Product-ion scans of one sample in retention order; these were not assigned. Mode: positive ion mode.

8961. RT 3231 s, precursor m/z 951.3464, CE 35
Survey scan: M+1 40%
m/z: 270.9723,341.1846,379.4058,386.3050,519.2293,609.6175,667.2507,703.3668,709.6898,785.4127,788.5093,829.7325,864.3647,869.9853,914.3463,915.1399,932.2291,933.4538
norm. int.: 24,8,10,7,100,8,9,11,6,9,17,18,9,8,14,10,26,76

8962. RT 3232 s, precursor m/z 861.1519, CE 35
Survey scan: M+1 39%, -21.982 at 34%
m/z: 313.0686,325.0367,343.0041,427.2050,469.1668,487.1117,505.1224,529.0779,530.1002,573.0311,591.0303,655.1525,703.1443,775.1938,776.2095,817.2424,843.1236,844.1762
norm. int.: 21,16,31,9,12,30,13,44,11,17,12,12,10,100,41,39,92,30

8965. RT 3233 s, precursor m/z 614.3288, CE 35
m/z: 289.0618,308.1738,313.0513,385.3306,386.2645,405.4916,420.1835,456.9920,469.2995,477.2359,478.5007,479.2776,528.4247,568.7612,569.5053,570.2038,595.3971,596.3912
norm. int.: 20,31,20,60,23,45,20,30,22,40,26,30,25,26,71,60,100,99

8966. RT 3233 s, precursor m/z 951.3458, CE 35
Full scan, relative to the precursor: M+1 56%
m/z: 271.0279,379.1953,519.2464,520.2068,561.2123,685.5936,702.3986,703.5539,770.7916,774.5547,786.9424,788.2159,789.5651,907.5195,915.2238,932.2501,933.2161,937.5161
norm. int.: 18,7,100,7,8,7,6,7,7,6,8,6,6,10,6,25,59,8

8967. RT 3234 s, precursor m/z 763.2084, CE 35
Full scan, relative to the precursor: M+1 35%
m/z: 271.1287,433.1374,475.1456,497.1443,515.3467,519.2207,744.4871,745.3223
norm. int.: 46,5,4,4,6,100,4,8

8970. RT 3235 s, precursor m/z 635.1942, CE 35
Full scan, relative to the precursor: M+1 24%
m/z: 255.1395,271.0609,433.1887,503.1979
norm. int.: 7,100,15,6

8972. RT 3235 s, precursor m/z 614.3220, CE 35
m/z: 313.0852,385.1885,406.2801,421.5065,445.2938,449.4513,466.9875,469.3998,477.3073,527.4810,564.2548,569.4318,570.3864,577.4573,584.0890,590.4881,595.4401,596.3308
norm. int.: 16,17,14,15,14,15,34,37,22,16,14,50,27,18,15,15,100,76

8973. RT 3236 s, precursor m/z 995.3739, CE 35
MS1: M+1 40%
m/z: 349.1849,433.1609,519.1394,747.2645,977.5054
norm. int.: 7,5,100,6,3

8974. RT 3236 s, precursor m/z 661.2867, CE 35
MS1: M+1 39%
m/z: 299.2058,446.1272,490.1656,522.2466,585.3995,611.3553,629.2851,643.2007
norm. int.: 5,5,5,25,5,37,100,18

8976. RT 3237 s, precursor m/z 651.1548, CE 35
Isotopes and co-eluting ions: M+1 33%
m/z: 271.0564,433.1121,475.2073,519.1403,565.1981
norm. int.: 100,4,3,60,5

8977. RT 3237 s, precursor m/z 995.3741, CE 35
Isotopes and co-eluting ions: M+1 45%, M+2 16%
m/z: 349.1511,433.1080,519.1022,747.5060,976.3203,977.5151
norm. int.: 4,5,100,13,3,5

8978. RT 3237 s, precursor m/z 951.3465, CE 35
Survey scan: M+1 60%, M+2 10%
m/z: 271.1092,433.1418,519.1450,520.3785,685.4678,898.1296,915.3892,933.2654,934.2977
norm. int.: 24,3,100,8,5,4,7,100,14

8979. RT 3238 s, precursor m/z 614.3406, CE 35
m/z: 385.2763,406.4151,412.7344,441.3314,449.3083,451.3062,467.2822,477.2636,478.2495,479.3937,552.3228,568.2032,569.3971,570.4202,578.4053,582.3641,595.4269,596.4120
norm. int.: 13,29,16,24,12,17,30,13,12,24,12,14,57,25,31,20,61,100

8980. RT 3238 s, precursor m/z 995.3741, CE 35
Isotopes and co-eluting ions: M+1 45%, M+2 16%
m/z: 433.2464,519.1613,520.2894,747.3526,977.3678
norm. int.: 6,100,9,7,3

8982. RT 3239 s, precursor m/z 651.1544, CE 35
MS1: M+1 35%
m/z: 271.0765,433.1539,519.1271,565.1342
norm. int.: 100,6,60,5

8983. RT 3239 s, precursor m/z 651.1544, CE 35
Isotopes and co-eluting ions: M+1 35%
m/z: 271.0762,272.0752,433.1241,519.1414,520.2283,565.1247
norm. int.: 100,14,5,62,17,5

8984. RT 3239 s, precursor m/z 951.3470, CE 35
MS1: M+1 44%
m/z: 271.0445,433.0457,474.9528,519.1750,519.9689,561.1604,685.3038,703.3843,880.9045,886.0269,915.3199,933.2731,934.1712
norm. int.: 22,4,3,100,6,4,5,8,3,3,4,77,18

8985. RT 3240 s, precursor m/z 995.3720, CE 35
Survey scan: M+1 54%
m/z: 349.1544,433.1931,519.1412,520.2462,747.4930,748.4766,977.3438
norm. int.: 3,7,100,11,10,4,3

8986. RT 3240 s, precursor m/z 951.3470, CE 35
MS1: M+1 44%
m/z: 271.1425,272.2081,343.2399,432.9069,453.4005,519.2668,520.2506,669.3621,686.2714,687.3875,771.6363,791.0604,812.5793,916.1157,917.4535,934.2841,935.3130,939.1192
norm. int.: 12,9,4,4,4,44,35,4,5,3,4,4,3,4,3,100,9,4

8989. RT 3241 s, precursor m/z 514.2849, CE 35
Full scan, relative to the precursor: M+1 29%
m/z: 179.0633,185.2255,203.1069,235.2524,271.2399,308.2112,367.4213,389.9342,423.0743,424.0454,441.7215,468.5670,470.2766,479.3040,482.1773,486.3132,496.2731,497.3195
norm. int.: 6,5,100,6,18,15,29,12,18,9,7,10,14,7,10,5,93,7

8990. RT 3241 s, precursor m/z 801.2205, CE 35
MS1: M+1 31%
m/z: 286.1234,301.0927,782.7120,783.4783
norm. int.: 7,100,4,9

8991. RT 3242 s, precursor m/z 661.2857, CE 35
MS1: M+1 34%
m/z: 287.1035,365.2830,490.1749,495.4071,504.2542,508.2410,522.1503,567.4642,585.3738,611.3546,617.0402,617.7194,628.7929,629.4105,643.3193,649.6351
norm. int.: 3,4,8,3,6,5,16,4,4,38,8,4,15,100,30,3

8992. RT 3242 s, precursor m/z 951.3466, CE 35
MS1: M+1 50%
m/z: 271.1398,434.0787,453.2616,519.1881,520.3018,559.0435,562.0026,579.4333,686.4966,704.5002,791.4056,861.9722,881.2482,920.4147,933.6934,934.3369,935.4432,937.7797
norm. int.: 12,5,6,33,73,4,4,5,4,5,5,4,4,8,7,100,44,6

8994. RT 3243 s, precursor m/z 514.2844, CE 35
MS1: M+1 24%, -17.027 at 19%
m/z: 202.9386,271.2547,277.9926,359.3247,363.7186,367.3389,423.2435,440.3146,454.3078,470.5679,479.4612,484.2550,486.2700,495.2507,496.3155,497.1990,500.3370,504.7620
norm. int.: 100,9,5,5,7,16,8,15,7,11,5,6,10,22,74,26,7,12

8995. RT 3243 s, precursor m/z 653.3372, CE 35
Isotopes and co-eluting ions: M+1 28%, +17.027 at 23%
m/z: 271.1587,272.0796,273.1219,435.1925,477.2352,503.2686,519.2137,520.1988,521.1711,565.1577,567.1682,609.5104,634.6132,635.4550
norm. int.: 100,71,47,6,4,3,22,32,94,4,8,6,5,9

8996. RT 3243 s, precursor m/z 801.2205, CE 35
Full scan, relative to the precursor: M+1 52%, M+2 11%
m/z: 286.1303,301.1689,783.1564
norm. int.: 10,100,11

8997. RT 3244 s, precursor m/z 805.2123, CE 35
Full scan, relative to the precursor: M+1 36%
m/z: 271.1440,303.2711,519.1642,548.4274,557.2324,578.5670,629.4573,637.2455,641.5593,642.5014,655.2203,657.4198,673.3393,754.8472,760.4549,769.7627,774.9487,786.4919
norm. int.: 56,19,100,12,15,14,20,16,12,17,16,11,43,11,11,15,15,98

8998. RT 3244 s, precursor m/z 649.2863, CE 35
m/z: 299.1824,448.3020,492.1348,569.2735,587.2440,604.7889,605.4212,612.4286,613.2517,631.2426
norm. int.: 4,29,10,9,8,8,32,3,14,100

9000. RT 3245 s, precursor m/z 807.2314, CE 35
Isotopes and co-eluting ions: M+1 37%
m/z: 271.1109,433.0941,475.2509,519.1527,559.3707
norm. int.: 98,8,4,100,8

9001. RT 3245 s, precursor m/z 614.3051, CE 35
m/z: 241.1658,289.1611,311.3603,385.1788,441.2222,460.2042,467.3185,479.3398,519.3326,532.0817,551.6093,567.1918,569.4209,570.2350,573.1080,578.5285,595.4204,596.3694
norm. int.: 15,9,13,10,11,16,10,12,9,10,12,10,51,35,10,10,85,100

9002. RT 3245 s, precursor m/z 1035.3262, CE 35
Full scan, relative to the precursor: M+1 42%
m/z: 519.3130,561.4176,699.4177,727.3967,798.9440,813.3411,854.6653,872.4624,939.1707,957.3704,975.1951,989.9075,991.4684,1016.3882,1017.5486
norm. int.: 13,5,3,3,3,3,5,7,12,30,100,14,3,16,5

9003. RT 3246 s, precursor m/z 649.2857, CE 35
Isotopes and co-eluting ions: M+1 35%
m/z: 299.0536,401.0773,448.3083,492.2518,569.3893,587.2479,605.3719,613.2455,631.2341
norm. int.: 3,3,20,16,13,9,36,14,100

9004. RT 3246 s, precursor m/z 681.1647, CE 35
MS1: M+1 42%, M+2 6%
m/z: 286.0577,301.1596,302.1356,463.2626,464.2781,505.2442,549.1890,550.2117,595.1388,596.1829,663.3719
norm. int.: 8,100,31,4,3,3,46,28,5,6,6

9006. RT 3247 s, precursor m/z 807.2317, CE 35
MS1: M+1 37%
m/z: 271.0757,433.2060,519.1895,559.2877
norm. int.: 98,8,100,8

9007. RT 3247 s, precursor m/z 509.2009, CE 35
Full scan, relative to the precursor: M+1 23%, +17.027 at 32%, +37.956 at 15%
m/z: 243.1054,257.2937,261.0766,286.0764,289.2128,293.1396,375.3844,389.2719,417.8631,449.3016,455.3066,464.7855,465.3902,475.5603,490.5114,491.3430,494.3506,500.4731
norm. int.: 9,9,12,9,15,12,10,8,11,11,12,16,24,12,55,100,19,13

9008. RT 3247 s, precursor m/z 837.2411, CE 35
m/z: 258.1527,271.1680,286.0966,301.1463,463.1942,505.1190,519.1410,549.2076,589.2579,751.2700,805.3659,819.3817
norm. int.: 7,9,10,100,9,5,10,90,10,4,4,9

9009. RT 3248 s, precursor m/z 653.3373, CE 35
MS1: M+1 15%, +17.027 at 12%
m/z: 271.0651,272.0672,273.0746,405.3757,433.2564,434.0361,435.1171,519.1415,520.2780,521.2267,566.9651,634.4001,635.4398
norm. int.: 100,62,61,6,4,4,5,16,26,79,10,8,12

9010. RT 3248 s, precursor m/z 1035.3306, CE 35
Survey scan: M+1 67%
m/z: 519.2271,561.2145,563.2778,709.3510,726.9385,727.5919,812.7111,854.7913,872.9801,938.7329,939.3792,956.8517,957.4628,975.3450,990.7058,991.4923,1016.6024,1017.4141
norm. int.: 23,3,6,3,4,4,6,4,3,8,10,3,12,100,5,5,11,5

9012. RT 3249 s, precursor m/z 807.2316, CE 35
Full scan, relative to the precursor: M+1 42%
m/z: 271.1035,433.0985,501.3289,519.1174,520.1852,559.2883
norm. int.: 86,7,3,100,5,12

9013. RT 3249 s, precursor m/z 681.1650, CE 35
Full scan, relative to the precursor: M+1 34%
m/z: 286.0916,301.0980,463.1173,505.1114,549.2128,595.0401,662.4147
norm. int.: 9,100,6,4,56,6,7

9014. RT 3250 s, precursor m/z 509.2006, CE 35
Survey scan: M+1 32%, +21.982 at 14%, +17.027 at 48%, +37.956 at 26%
m/z: 224.9394,261.2365,271.3232,285.3133,289.1825,309.1406,324.2883,343.0130,344.3882,345.1109,413.2653,454.6689,463.2797,465.2294,476.2363,490.5461,491.3914,492.4808
norm. int.: 11,8,20,9,25,18,9,7,23,7,9,7,15,47,7,55,100,8

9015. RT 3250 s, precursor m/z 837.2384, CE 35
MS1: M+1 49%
m/z: 258.1246,271.0209,286.1427,301.1128,463.1002,505.1879,519.1774,549.1259,589.2238,751.2667,818.6415
norm. int.: 4,3,10,97,12,7,6,100,8,4,5

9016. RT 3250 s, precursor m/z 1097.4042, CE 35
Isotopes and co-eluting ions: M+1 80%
m/z: 402.9911,530.5673,609.4529,627.6569,744.6423,773.3828,793.8396,816.6174,877.5297,881.3066,934.3716,1011.2786,1014.8730,1027.6571,1053.5806,1061.4525,1078.6531,1079.6278
norm. int.: 18,17,14,34,36,27,18,16,65,20,41,21,27,14,26,18,100,92

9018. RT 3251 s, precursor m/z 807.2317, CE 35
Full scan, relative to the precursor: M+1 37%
m/z: 271.0692,433.0999,519.1342,520.2305,559.2073,789.2505
norm. int.: 92,5,100,4,14,3

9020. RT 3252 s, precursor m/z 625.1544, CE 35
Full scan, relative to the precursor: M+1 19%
m/z: 176.9870,271.2046,287.1655,329.0922,339.0192,395.1890,427.3213,431.3729,563.9136,581.1270,583.1318,588.2269,589.2747,592.4855,604.4425,606.4459,607.3246,616.4965
norm. int.: 29,5,100,39,82,11,5,4,4,12,4,5,7,4,5,12,28,3

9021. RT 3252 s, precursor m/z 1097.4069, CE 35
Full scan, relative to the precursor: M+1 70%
m/z: 441.2074,443.2138,547.2838,597.6255,680.2871,770.5834,830.1774,877.2793,924.9387,934.2338,947.6907,989.4440,1009.5764,1051.2958,1052.5892,1065.1747,1078.6163,1079.6239
norm. int.: 18,29,39,41,32,18,27,51,23,26,23,23,60,38,30,32,18,100

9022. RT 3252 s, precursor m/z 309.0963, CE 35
m/z: 108.9630,137.1274,146.9803,165.0186,179.0202,273.0955,291.2533
norm. int.: 5,11,100,34,3,5,32

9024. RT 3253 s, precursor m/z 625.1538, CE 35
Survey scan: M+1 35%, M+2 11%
m/z: 177.0175,287.1207,321.1565,329.1241,339.1825,353.1189,395.2977,413.3348,431.1874,487.2107,581.4448,606.7747,607.4976
norm. int.: 22,100,3,32,84,4,12,4,5,4,10,21,15

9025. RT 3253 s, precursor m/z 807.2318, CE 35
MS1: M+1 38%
m/z: 271.0756,272.0589,273.1177,313.2015,433.3949,434.2614,519.1515,520.1812,521.2014,559.3328,560.2829,561.3126,790.3672
norm. int.: 100,63,8,3,3,3,61,88,20,7,22,6,5

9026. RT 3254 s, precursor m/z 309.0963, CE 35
m/z: 109.0386,137.0055,146.9258,164.9979,263.0811,273.1121,291.2278
norm. int.: 4,13,100,33,3,3,32

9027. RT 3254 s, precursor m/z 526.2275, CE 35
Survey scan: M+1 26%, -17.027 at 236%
m/z: 165.0896,271.2987,290.8255,309.2221,327.0737,344.7151,360.8741,362.0220,380.0236,481.3655,482.3688,490.4230,491.2233,494.2607,507.4034,508.5811
norm. int.: 14,5,8,100,4,35,4,15,30,7,11,6,11,5,8,35

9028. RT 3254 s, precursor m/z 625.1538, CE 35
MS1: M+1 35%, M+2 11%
m/z: 177.0445,287.0737,288.0872,329.0678,330.1594,339.0253,340.1394,351.0505,395.1774,413.1290,449.1271,487.2995,505.0881,581.4147,589.4904,607.2688,608.3509
norm. int.: 32,100,15,39,6,96,14,3,12,4,3,4,3,6,4,32,9

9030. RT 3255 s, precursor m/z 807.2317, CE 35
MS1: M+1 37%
m/z: 271.0854,272.1068,273.0959,432.9939,502.1931,519.1250,520.1476,521.1494,542.3820,559.2886,560.2502,561.2819,790.4061
norm. int.: 88,62,8,3,4,56,100,24,3,9,19,4,3

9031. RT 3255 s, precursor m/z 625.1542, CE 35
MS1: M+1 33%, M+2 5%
m/z: 177.0352,287.1275,288.0377,329.1223,330.2599,339.0575,340.1497,351.1046,365.1625,395.1158,413.2296,487.2770,505.1696,571.1492,589.1966,607.1832,608.2598
norm. int.: 30,100,11,47,8,87,11,4,4,16,3,3,5,3,3,34,15

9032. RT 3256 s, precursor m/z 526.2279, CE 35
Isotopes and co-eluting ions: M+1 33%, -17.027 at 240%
m/z: 165.1021,182.9764,271.0805,289.2170,290.9157,309.0575,344.3082,345.1791,360.9688,362.0179,380.1065,481.3411,482.2618,491.2761,494.1755,507.5578,508.3820,509.0942
norm. int.: 11,3,4,3,9,100,16,15,3,12,27,4,6,11,4,5,22,11

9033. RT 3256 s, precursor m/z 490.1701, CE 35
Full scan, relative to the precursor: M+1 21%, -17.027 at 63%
m/z: 305.3409,309.2165,317.1374,341.2094,353.0963,358.0376,361.1605,368.2175,378.9743,423.0504,445.2706,446.4876,458.4709,460.1127,471.3282,472.2378,473.1689,480.5394
norm. int.: 15,75,28,17,22,25,52,11,40,28,18,13,22,49,49,100,13,31

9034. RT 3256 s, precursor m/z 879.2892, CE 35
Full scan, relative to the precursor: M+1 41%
m/z: 271.0354,271.8903,301.2788,397.2899,433.2141,499.1648,519.1545,520.0913,521.0373,573.2450,613.2797,651.0620,695.5690,716.4464,754.0698,853.4703,860.3543,861.3892
norm. int.: 50,8,5,7,10,14,100,31,6,6,8,8,5,6,5,7,23,86

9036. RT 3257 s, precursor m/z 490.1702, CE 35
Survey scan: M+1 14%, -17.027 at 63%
m/z: 146.9504,217.2118,309.1368,317.2738,341.1806,353.1805,358.0776,361.2312,378.0331,378.7410,402.8720,429.7694,444.1851,460.0777,471.3761,472.3105,473.1579,480.8786
norm. int.: 15,14,38,41,16,13,13,51,13,25,16,15,13,41,59,100,16,18

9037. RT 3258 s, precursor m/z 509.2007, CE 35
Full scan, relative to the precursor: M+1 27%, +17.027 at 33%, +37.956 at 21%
m/z: 271.2079,353.2841,367.2873,375.9517,380.9678,395.8138,443.3323,448.3556,464.2322,465.1460,466.3069,478.2837,481.8744,486.3690,491.3965,492.3130,493.2516,501.3218
norm. int.: 14,11,11,9,13,10,10,12,34,10,33,54,24,11,45,100,10,12

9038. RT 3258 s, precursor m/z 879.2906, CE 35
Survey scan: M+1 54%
m/z: 271.1115,272.1512,301.1764,367.0408,519.1796,520.2445,521.2173,595.3365,605.2086,631.4337,651.1318,747.3033,749.2938,787.6053,833.2842,835.5681,860.5902,861.2092
norm. int.: 60,12,7,4,100,29,7,6,4,4,7,8,6,5,5,4,14,85

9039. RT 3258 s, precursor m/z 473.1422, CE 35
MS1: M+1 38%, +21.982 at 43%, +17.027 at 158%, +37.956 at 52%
m/z: 147.0847,163.1935,207.2491,237.1065,293.2376,303.0532,317.1075,341.1391,365.4430,369.2728,401.0707,413.3055,429.1158,437.2295,444.0796,445.2808,454.4165,455.1905
norm. int.: 12,7,9,7,12,6,6,5,7,6,6,10,9,7,8,14,29,100

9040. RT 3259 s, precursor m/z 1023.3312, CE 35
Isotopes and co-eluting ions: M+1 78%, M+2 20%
m/z: 433.1029,519.1614,520.2582,561.1521,693.3488,728.2273,729.3129,775.1397,939.5919,940.3433,941.3855,958.3184,959.2266,976.0482,977.2351,1004.6753,1005.6086
norm. int.: 4,100,21,3,3,4,4,6,6,5,10,5,12,27,62,5,5

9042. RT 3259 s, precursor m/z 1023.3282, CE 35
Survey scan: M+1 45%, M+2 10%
m/z: 433.2064,519.1533,520.2022,561.0900,675.2484,693.3514,729.4014,775.4957,842.6238,860.5277,940.6747,941.3328,958.1948,976.1284,977.3223,1004.5195,1005.4774
norm. int.: 7,100,28,4,5,6,7,6,3,3,8,12,6,18,49,7,3

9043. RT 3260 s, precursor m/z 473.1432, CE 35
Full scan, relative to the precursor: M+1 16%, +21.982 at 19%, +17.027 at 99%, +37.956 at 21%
m/z: 146.9567,207.2562,225.1315,248.2238,278.1753,297.1590,311.2347,395.2740,412.2548,414.1945,415.3937,427.3293,437.3638,444.1472,445.2353,454.4235,455.3662,464.1204
norm. int.: 8,12,10,8,7,8,8,15,8,8,13,11,15,12,10,58,100,8

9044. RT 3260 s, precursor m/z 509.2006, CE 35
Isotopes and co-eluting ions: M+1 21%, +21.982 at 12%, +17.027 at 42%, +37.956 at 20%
m/z: 256.9107,289.0729,329.1190,419.8895,428.6860,438.5097,460.8630,463.4377,466.3594,474.2827,477.6864,478.3542,480.9099,483.3146,491.4828,492.3328,494.4514,498.4463
norm. int.: 9,13,10,21,13,15,14,13,30,19,12,54,11,14,43,100,16,9

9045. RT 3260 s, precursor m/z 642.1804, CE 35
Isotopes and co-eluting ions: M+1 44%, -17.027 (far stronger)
m/z: 363.0886,371.2339,414.3960,434.2524,465.2745,466.3342,479.4298,499.1016,500.9262,559.6519,579.4197,597.4176,598.2833,609.2880,610.3928,613.1655,623.3002,624.4498
norm. int.: 9,9,11,19,23,19,10,10,12,18,13,27,27,35,18,17,100,56

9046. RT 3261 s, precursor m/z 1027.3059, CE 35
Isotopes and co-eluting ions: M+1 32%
m/z: 519.3145,520.2854,521.1685,549.3801,563.1178,581.2715,599.3993,716.1763,847.2008,864.5503,892.7983,967.2415,979.3740,980.3181,1003.5425,1008.2266,1008.9471,1009.5934
norm. int.: 63,63,52,33,24,55,60,25,92,41,27,24,31,100,25,43,32,49

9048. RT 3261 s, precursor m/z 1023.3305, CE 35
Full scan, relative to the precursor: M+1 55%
m/z: 433.1079,519.1362,520.1609,693.2539,711.4055,729.2125,941.3021,959.2079,977.2595,978.2971,1005.4714
norm. int.: 4,100,9,4,4,9,12,16,63,12,3

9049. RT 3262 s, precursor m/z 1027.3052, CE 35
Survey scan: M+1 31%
m/z: 518.9592,520.1151,521.0798,522.1088,549.2502,550.2317,642.6100,681.5328,847.1555,940.6226,978.4585,979.7373,980.4207,985.1487,989.6763,992.0242,1008.3212,1009.2812
norm. int.: 50,82,72,21,32,26,21,22,100,30,23,53,83,25,35,53,27,91

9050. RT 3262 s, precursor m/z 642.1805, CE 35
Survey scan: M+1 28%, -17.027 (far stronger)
m/z: 271.2166,356.1242,434.2899,465.2939,477.1844,478.5222,552.3997,561.4489,597.4838,598.3589,606.3379,608.6755,609.3912,610.4517,611.0961,623.3484,624.3834,626.2304
norm. int.: 14,23,25,38,16,14,17,25,30,91,20,20,41,37,15,100,71,15

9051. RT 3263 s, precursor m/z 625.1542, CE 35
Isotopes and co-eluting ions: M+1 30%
m/z: 177.0891,178.0789,287.0781,288.0608,321.2098,329.1534,330.1891,339.0998,340.0628,354.3568,395.1037,396.1719,450.3180,488.3076,495.3052,590.2727,608.1982,609.3262
norm. int.: 34,20,100,96,8,42,46,97,88,8,8,19,21,11,8,9,51,20

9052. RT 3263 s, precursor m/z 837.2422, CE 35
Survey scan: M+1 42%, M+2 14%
m/z: 258.0564,286.1391,301.1146,302.1740,463.1649,505.1304,549.1228,550.1480,589.3128,751.1829,819.1550
norm. int.: 5,12,99,11,11,6,100,20,8,4,5

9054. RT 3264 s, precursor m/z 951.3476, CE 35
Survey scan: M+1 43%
m/z: 271.0872,297.2076,432.8799,519.1734,520.3780,589.1916,641.4600,667.3533,702.0195,703.3509,770.3867,775.4987,803.8627,816.2311,915.4838,932.3763,933.3238
norm. int.: 24,4,4,69,9,4,5,4,5,7,9,6,4,3,3,24,100

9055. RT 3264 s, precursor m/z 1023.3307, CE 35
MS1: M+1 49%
m/z: 433.1502,519.1287,520.3132,693.2994,729.2253,941.2694,959.3052,977.2145
norm. int.: 5,100,3,4,7,8,16,72

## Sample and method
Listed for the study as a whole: Petroselinum crispum, blank sample
Acquired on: LTQ-FT (Thermo Fisher Scientific)
Run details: organism: Petroselinum crispum; tissue: shoot; cultivar: Paramount
Title: LC-MS analysis of parsley
